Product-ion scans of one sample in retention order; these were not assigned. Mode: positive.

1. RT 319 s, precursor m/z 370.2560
m/z | relative abundance
--- | ---
59.0678 | 3
73.0278 | 14
162.9484 | 5
175.0616 | 5
219.0780 | 6
297.1398 | 7
309.9408 | 7
325.1486 | 14
370.2541 | 100

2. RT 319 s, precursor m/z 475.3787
m/z | relative abundance
--- | ---
139.0763 | 3
179.0685 | 8
207.1421 | 5
219.1407 | 4
257.2097 | 20
258.2207 | 10
333.2407 | 5
355.0861 | 11
363.1684 | 8
417.3401 | 7
429.3634 | 15
440.3810 | 33
458.3896 | 6
475.3763 | 100

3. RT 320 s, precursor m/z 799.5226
m/z | relative abundance
--- | ---
149.0235 | 6
184.0756 | 3
279.1575 | 3
363.2921 | 3
391.2809 | 15
392.2842 | 4
392.2939 | 8
444.2275 | 4
599.4932 | 5
599.5332 | 2
600.5002 | 5
650.4225 | 3
712.4293 | 9
799.5215 | 100

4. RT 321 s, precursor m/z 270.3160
m/z | relative abundance
--- | ---
88.1155 | 3
96.0462 | 1
127.0867 | 2
133.0974 | 6
183.1153 | 1
198.1554 | 2
207.1055 | 4
207.1218 | 2
270.3160 | 100

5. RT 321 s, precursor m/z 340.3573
m/z | relative abundance
--- | ---
57.0713 | 1
57.0784 | 1
73.0320 | 3
88.1147 | 1
102.1285 | 2
113.1349 | 2
165.0944 | 1
171.0778 | 1
211.0966 | 11
213.1174 | 1
239.1412 | 2
298.1698 | 1
323.1702 | 1
340.3586 | 100

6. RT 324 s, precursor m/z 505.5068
m/z | relative abundance
--- | ---
59.0639 | 24
74.1001 | 20
75.1053 | 9
117.0375 | 9
123.1215 | 9
167.0703 | 15
321.1539 | 8
431.3472 | 20
432.3568 | 70
445.3610 | 4
470.3690 | 34
475.2294 | 9
488.4881 | 7
505.5028 | 100

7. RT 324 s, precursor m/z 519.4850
m/z | relative abundance
--- | ---
88.1135 | 12
89.1168 | 3
123.1175 | 2
380.3508 | 2
431.3504 | 1
432.3516 | 5
446.3968 | 12
517.8006 | 1
519.4798 | 100

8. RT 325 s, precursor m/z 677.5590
m/z | relative abundance
--- | ---
184.0719 | 43
184.0942 | 2
558.1694 | 9
616.1765 | 2
617.1752 | 87
677.5533 | 100

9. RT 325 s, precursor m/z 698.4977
m/z | relative abundance
--- | ---
119.0879 | 15
413.3242 | 29
521.1357 | 28
594.1630 | 69
638.1309 | 5
638.1471 | 38
638.1714 | 96
698.4992 | 100

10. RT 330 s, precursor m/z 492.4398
m/z | relative abundance
--- | ---
100.1135 | 7
102.1292 | 100
149.0267 | 3
251.0546 | 4
307.1093 | 4
363.1734 | 21
397.0755 | 3
409.2197 | 4
418.3699 | 3
419.2343 | 8
429.3710 | 24
447.3541 | 5
475.2949 | 30
490.8608 | 3

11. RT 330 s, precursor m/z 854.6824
m/z | relative abundance
--- | ---
149.0224 | 6
391.2832 | 28
429.3741 | 11
447.3510 | 7
563.3519 | 4
577.5162 | 100
598.3611 | 4
626.5228 | 14
711.5413 | 5
767.4386 | 8
767.4645 | 13
836.5737 | 4
837.5375 | 14
837.5699 | 5

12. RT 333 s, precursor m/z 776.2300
m/z | relative abundance
--- | ---
281.0527 | 12
339.2894 | 12
341.0185 | 15
355.0692 | 25
371.0999 | 28
429.0874 | 20
445.1225 | 19
503.1096 | 18
593.4547 | 12
617.1771 | 32
638.1589 | 11
716.2557 | 11
741.2089 | 20
776.2304 | 100

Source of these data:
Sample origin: Homo sapiens
This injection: method: QTOF positive mode; material: subcutaneous adipose tissue; treatment: before acute exercise
Dataset: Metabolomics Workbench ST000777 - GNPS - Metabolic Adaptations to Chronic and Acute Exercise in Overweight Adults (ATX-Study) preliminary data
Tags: Metabolomics Workbench, ST000777, MS analysis
